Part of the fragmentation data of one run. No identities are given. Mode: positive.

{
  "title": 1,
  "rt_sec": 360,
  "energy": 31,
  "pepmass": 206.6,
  "MZ": [151.3,161.0,162.0,163.1,173.9,175.0,177.0,179.2,188.1,189.1],
  "height": [2128,1733,2102,4438,10000,2629,3608,8560,5269,5093]
}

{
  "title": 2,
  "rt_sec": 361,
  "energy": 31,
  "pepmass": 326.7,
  "MZ": [280.1,281.0,294.8,312.6],
  "height": [235,955,10000,847]
}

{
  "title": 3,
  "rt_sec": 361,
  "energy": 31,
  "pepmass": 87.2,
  "MZ": [55.1,57.2,69.2,87.2],
  "height": [10000,821,5498,405]
}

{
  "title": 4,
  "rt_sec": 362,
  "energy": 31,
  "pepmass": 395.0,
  "MZ": [152.2,153.1,264.2,264.9,348.9,363.0,364.8],
  "height": [657,10000,1246,2588,203,275,428]
}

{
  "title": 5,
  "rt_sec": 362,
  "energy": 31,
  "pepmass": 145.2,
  "MZ": [85.1,86.1,101.0,103.2,127.1],
  "height": [10000,540,1140,474,4690]
}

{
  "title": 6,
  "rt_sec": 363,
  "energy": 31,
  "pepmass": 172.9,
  "MZ": [141.1],
  "height": [10000]
}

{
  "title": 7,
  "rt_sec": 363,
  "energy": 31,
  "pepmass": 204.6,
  "MZ": [60.1,160.1,161.0,169.0,170.1,172.0,173.0,179.0,186.1,187.1],
  "height": [767,1678,8853,1808,1761,2281,989,1882,10000,7651]
}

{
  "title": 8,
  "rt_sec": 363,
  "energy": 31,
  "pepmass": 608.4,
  "MZ": [311.4,557.7,558.8,559.6,573.5,575.0,575.6,589.2,590.2,591.2],
  "height": [222,254,632,493,974,316,301,817,5303,10000]
}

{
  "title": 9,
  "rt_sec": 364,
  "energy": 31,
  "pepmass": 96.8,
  "MZ": [55.2,67.2,69.2,79.1,97.0],
  "height": [4565,1126,10000,1644,1057]
}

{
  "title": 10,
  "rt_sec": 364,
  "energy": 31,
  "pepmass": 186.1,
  "MZ": [110.0,111.2,123.1,139.1,153.1,154.0,156.9,167.1,168.3,169.1],
  "height": [10000,966,1459,1008,2089,1421,1173,6987,3467,5112]
}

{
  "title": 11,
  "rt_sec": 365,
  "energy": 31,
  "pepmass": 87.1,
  "MZ": [55.1,57.1,69.1],
  "height": [10000,850,5161]
}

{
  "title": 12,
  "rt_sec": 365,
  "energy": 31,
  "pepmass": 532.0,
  "MZ": [471.2,472.1,485.7,487.4,499.3,500.3,503.2,513.3,514.4,515.3],
  "height": [2864,2257,4202,2344,8516,3572,2546,10000,5239,3325]
}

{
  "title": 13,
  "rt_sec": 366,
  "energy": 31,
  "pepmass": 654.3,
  "MZ": [369.3,609.7,620.9,621.8,622.6,634.4,635.5,636.6,638.5,639.5],
  "height": [1626,2295,1943,10000,3022,1595,4717,2299,1791,1708]
}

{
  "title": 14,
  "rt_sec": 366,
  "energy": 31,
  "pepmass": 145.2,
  "MZ": [85.1,86.1,99.2,100.9,103.1,127.0],
  "height": [10000,714,267,649,604,5112]
}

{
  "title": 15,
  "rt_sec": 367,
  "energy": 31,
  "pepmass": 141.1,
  "MZ": [58.2,84.1,85.2,95.0,97.1,98.1,109.1,123.1,127.1,141.2],
  "height": [502,8813,2288,249,2202,201,10000,441,2281,701]
}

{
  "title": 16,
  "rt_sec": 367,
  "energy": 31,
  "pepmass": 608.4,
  "MZ": [311.3,323.3,324.3,337.3,559.4,573.5,575.2,589.7,590.5,591.3],
  "height": [601,2452,380,554,1001,1829,327,893,5889,10000]
}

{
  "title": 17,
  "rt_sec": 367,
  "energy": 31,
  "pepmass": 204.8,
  "MZ": [160.1,161.0,169.3,170.0,172.1,173.1,179.0,186.1,187.1,188.1],
  "height": [634,7788,856,2642,765,756,1591,4180,10000,767]
}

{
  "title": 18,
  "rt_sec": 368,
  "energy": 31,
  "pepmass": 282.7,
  "MZ": [153.0,223.1,237.1,239.1,247.2,250.0,251.0,264.4,265.1,267.2],
  "height": [4338,1420,2324,1742,2079,3601,5039,4241,10000,1294]
}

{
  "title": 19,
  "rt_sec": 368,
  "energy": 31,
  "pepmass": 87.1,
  "MZ": [55.1,57.1,69.2],
  "height": [10000,909,6504]
}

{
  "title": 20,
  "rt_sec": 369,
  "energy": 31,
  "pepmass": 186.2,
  "MZ": [110.1,111.1,129.1,143.0,153.1,154.0,155.1,167.1,168.2,169.1],
  "height": [10000,1086,1271,1240,1689,1282,1172,6587,3381,3958]
}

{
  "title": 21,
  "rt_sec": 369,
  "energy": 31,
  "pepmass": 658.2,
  "MZ": [439.2,611.2,612.3,613.4,624.9,626.8,627.7,638.9,639.9,640.7],
  "height": [5903,4634,4417,3345,6670,4814,3020,8130,10000,3318]
}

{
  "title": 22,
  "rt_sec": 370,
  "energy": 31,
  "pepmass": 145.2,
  "MZ": [85.1,86.2,99.2,101.0,103.2,127.1],
  "height": [10000,632,208,302,533,4614]
}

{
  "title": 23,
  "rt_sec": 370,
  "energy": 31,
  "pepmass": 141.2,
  "MZ": [58.2,84.1,85.1,97.0,109.0,123.2,127.0,141.1],
  "height": [400,5757,1847,1315,10000,386,2198,542]
}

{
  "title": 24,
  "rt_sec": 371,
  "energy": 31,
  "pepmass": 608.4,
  "MZ": [558.3,559.4,573.4,575.1,589.4,590.4,591.2],
  "height": [256,1039,314,253,894,4795,10000]
}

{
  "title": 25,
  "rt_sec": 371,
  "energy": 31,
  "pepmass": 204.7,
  "MZ": [160.0,161.0,169.1,170.0,171.9,173.0,177.1,179.1,186.1,187.1],
  "height": [629,8677,1476,1733,1315,796,602,2172,7827,10000]
}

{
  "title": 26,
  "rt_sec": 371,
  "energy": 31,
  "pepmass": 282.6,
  "MZ": [153.0,223.1,237.0,239.1,247.1,250.0,251.1,255.1,264.3,265.2],
  "height": [5713,1584,2937,1343,1818,3057,4863,2054,4324,10000]
}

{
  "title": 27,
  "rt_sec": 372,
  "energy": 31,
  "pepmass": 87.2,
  "MZ": [55.1,57.2,69.2],
  "height": [10000,798,5698]
}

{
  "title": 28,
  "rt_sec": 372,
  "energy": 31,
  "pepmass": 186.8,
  "MZ": [111.0,123.2,129.2,143.0,154.1,155.0,159.2,168.1,169.0,170.1],
  "height": [1414,1865,3538,1346,2419,5391,1152,3206,10000,1593]
}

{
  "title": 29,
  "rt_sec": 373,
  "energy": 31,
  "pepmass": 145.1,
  "MZ": [85.1,86.1,101.0,103.2,127.1],
  "height": [10000,677,291,505,4265]
}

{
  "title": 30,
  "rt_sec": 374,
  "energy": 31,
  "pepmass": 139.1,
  "MZ": [107.1,121.1,125.1,139.0],
  "height": [7100,10000,1283,1283]
}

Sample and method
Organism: Rattus norvegicus
Instrument: Thermo Q Exactive Orbitrap
Method: positive mode, reversed phase C18-PFP
Material: brain tissue
This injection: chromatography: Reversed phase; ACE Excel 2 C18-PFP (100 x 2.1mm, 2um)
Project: Cocaine administration and withdrawal
